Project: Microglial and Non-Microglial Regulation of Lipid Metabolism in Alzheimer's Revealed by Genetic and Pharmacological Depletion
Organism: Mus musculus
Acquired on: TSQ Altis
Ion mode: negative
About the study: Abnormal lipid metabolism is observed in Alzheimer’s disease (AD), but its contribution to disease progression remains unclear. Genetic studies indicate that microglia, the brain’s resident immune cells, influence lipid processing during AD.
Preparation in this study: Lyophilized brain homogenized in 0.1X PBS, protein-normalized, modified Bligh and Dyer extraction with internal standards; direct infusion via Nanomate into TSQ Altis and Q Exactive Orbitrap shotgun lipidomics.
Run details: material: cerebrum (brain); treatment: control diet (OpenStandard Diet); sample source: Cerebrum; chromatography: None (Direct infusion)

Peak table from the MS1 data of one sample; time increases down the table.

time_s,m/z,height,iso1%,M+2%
13,811.7,2.1e4,-,-
13,921.5,2.1e4,-,-
13,947.2,2.0e4,-,-
13,857.9,1.8e4,-,-
13,918.4,1.7e4,-,-
13,971.9,1.5e4,-,-
14,759.7,3.0e4,-,-
14,504.9,2.5e4,-,-
14,775.3,2.2e4,-,-
14,909.5,2.0e4,-,-
14,867.0,1.7e4,-,-
14,568.2,1.6e4,-,-
14,914.5,1.4e4,-,-
14,844.7,8.6e4,-,-
14,842.7,5.4e4,-,-
14,824.5,4.0e4,-,-
14,852.5,3.7e4,-,-
14,899.7,2.8e4,-,-
14,878.2,2.1e4,-,-
14,820.5,2.1e4,-,-
14,673.6,1.4e4,-,-
15,725.4,2.2e4,-,-
15,962.6,2.1e4,75,-
15,583.3,1.6e4,25,-
15,718.6,1.3e4,-,-
15,752.0,3.8e4,-,-
15,842.3,3.7e4,-,-
15,711.6,3.0e4,-,-
15,892.7,2.9e4,-,-
15,816.8,2.8e4,-,-
15,773.1,2.4e4,-,-
15,561.6,2.4e4,-,-
15,524.2,2.2e4,-,-
15,853.8,2.1e4,-,-
15,738.9,1.9e4,-,-
15,670.7,1.4e4,-,-
15,698.3,1.4e4,-,-
16,558.8,2.7e4,-,-
16,880.5,2.7e4,-,-
16,786.5,2.4e4,-,-
16,600.6,2.3e4,-,-
16,543.8,2.3e4,-,-
16,562.2,1.9e4,-,-
16,931.1,1.8e4,-,-
16,792.3,1.7e4,-,-
16,957.6,1.5e4,-,-
16,525.5,1.5e4,-,-
16,876.4,3.4e4,-,-
16,870.4,3.0e4,-,-
16,850.6,2.7e4,-,-
16,915.7,1.9e4,-,-
16,588.5,1.7e4,-,-
16,616.6,1.6e4,-,-
16,829.7,1.5e4,-,-
16,855.4,1.5e4,-,-
16,508.3,1.5e4,-,-
17,822.7,3.7e4,65,-
17,730.8,3.3e4,35,-
17,838.5,2.9e4,-,-
17,918.7,2.9e4,-,-
17,769.6,2.3e4,-,-
17,694.5,2.2e4,-,-
17,837.3,2.2e4,-,-
17,602.8,2.1e4,-,-
17,738.3,2.0e4,-,-
17,949.0,1.7e4,-,-
17,566.4,1.7e4,-,-
17,617.6,1.5e4,-,-
17,783.8,1.4e4,-,-
17,639.3,1.4e4,-,-
17,934.7,1.4e4,-,-
17,831.6,1.3e4,-,-
17,534.4,1.3e4,-,-
17,702.7,2.1e4,-,-
17,926.6,1.7e4,-,-
17,962.3,1.6e4,-,-
17,609.8,1.5e4,-,-
17,969.5,1.5e4,-,-
17,987.8,1.4e4,-,-
17,894.1,1.4e4,-,-
18,978.5,5.4e4,53,-
18,916.6,4.4e4,-,-
18,907.1,3.6e4,-,-
18,965.7,3.5e4,62,-
18,913.6,3.0e4,-,-
18,964.7,2.9e4,-,-
18,844.5,2.6e4,-,-
18,960.4,2.1e4,-,-
18,911.6,2.0e4,65,-
18,993.9,1.9e4,-,-
18,807.7,1.9e4,-,-
18,701.8,1.9e4,-,-
18,908.7,1.8e4,-,-
18,502.3,1.8e4,-,-
18,561.8,1.8e4,-,-
18,907.8,1.7e4,-,-
18,954.5,1.6e4,-,-
18,927.8,1.6e4,-,-
18,550.1,1.6e4,-,-
18,953.7,1.6e4,-,-
18,826.8,1.5e4,-,-
18,906.4,1.5e4,-,-
18,896.6,1.5e4,-,-
18,945.8,1.4e4,-,-
18,903.5,1.4e4,-,-
18,620.2,1.4e4,-,-
18,984.3,1.4e4,60,-
18,814.5,3.5e4,-,-
18,879.5,3.3e4,-,-
18,570.4,3.1e4,-,-
18,569.4,3.1e4,-,-
18,779.5,2.8e4,-,-
18,530.6,2.7e4,-,-
18,760.6,2.7e4,-,-
18,813.6,2.5e4,-,-
18,628.3,2.3e4,41,-
18,720.5,2.2e4,-,-
18,688.5,2.2e4,-,-
18,712.7,2.0e4,-,-
18,936.4,1.7e4,-,-
18,734.4,1.4e4,-,-
19,882.9,3.1e4,-,-
19,868.7,2.0e4,-,-
19,634.2,1.9e4,-,-
19,771.8,1.8e4,-,-
19,529.3,1.7e4,-,-
19,714.4,1.5e4,-,-
19,573.1,1.5e4,-,-
19,631.9,1.5e4,-,-
19,920.5,5.0e4,-,-
19,749.5,3.2e4,-,-
19,518.8,2.3e4,-,-
19,934.3,2.3e4,-,-
19,713.9,2.0e4,-,-
19,500.3,2.0e4,-,-
19,537.0,1.8e4,-,-
19,735.5,1.8e4,71,-
19,962.7,1.7e4,-,-
19,703.5,1.6e4,-,-
19,550.9,1.6e4,-,-
19,856.4,1.5e4,-,-
19,676.5,1.5e4,-,-
19,826.5,1.4e4,-,-
20,862.8,5.7e4,-,-
20,887.7,3.4e4,-,-
20,776.7,3.0e4,-,-
20,666.7,2.7e4,-,-
20,850.9,2.5e4,-,-
20,723.3,2.2e4,-,-
20,544.3,2.2e4,-,-
20,861.8,2.2e4,-,-
20,511.3,2.0e4,43,-
20,783.8,2.0e4,-,-
20,992.5,1.8e4,-,-
20,743.5,1.6e4,-,-
20,665.6,1.5e4,-,-
20,513.5,1.5e4,-,-
20,724.7,1.4e4,-,-
20,559.6,2.7e4,-,-
20,891.8,2.7e4,-,-
20,505.4,2.4e4,-,-
20,513.1,2.4e4,-,-
20,596.8,2.4e4,-,-
20,894.6,2.1e4,-,-
20,921.9,1.9e4,-,-
20,712.4,1.8e4,-,-
20,959.6,1.7e4,-,-
20,721.6,1.7e4,-,-
20,756.5,1.7e4,-,-
20,655.1,1.5e4,-,-
20,910.3,1.5e4,-,-
20,695.0,1.4e4,-,-
21,836.9,5.4e4,-,-
21,658.5,4.2e4,-,-
21,502.8,3.3e4,-,-
21,910.7,3.3e4,-,-
21,780.7,2.7e4,-,-
21,576.6,1.9e4,-,-
21,825.6,1.9e4,-,-
21,852.8,1.7e4,-,-
21,669.6,1.6e4,-,-
21,608.3,1.4e4,-,-
21,653.7,1.4e4,-,-
21,829.5,1.3e4,-,-
21,740.3,1.3e4,-,-
21,700.9,3.3e4,-,-
21,839.7,3.2e4,-,-
21,821.7,2.8e4,-,-
21,960.6,1.9e4,70,-
21,899.8,1.6e4,-,-
21,989.8,1.5e4,-,-
21,803.6,1.5e4,-,-
21,966.5,1.4e4,-,-
21,655.8,1.3e4,-,-
22,747.8,4.1e4,-,-
22,879.6,2.9e4,-,-
22,919.6,2.6e4,-,-
22,647.6,2.5e4,-,-
22,542.0,2.4e4,-,-
22,763.6,2.4e4,-,-
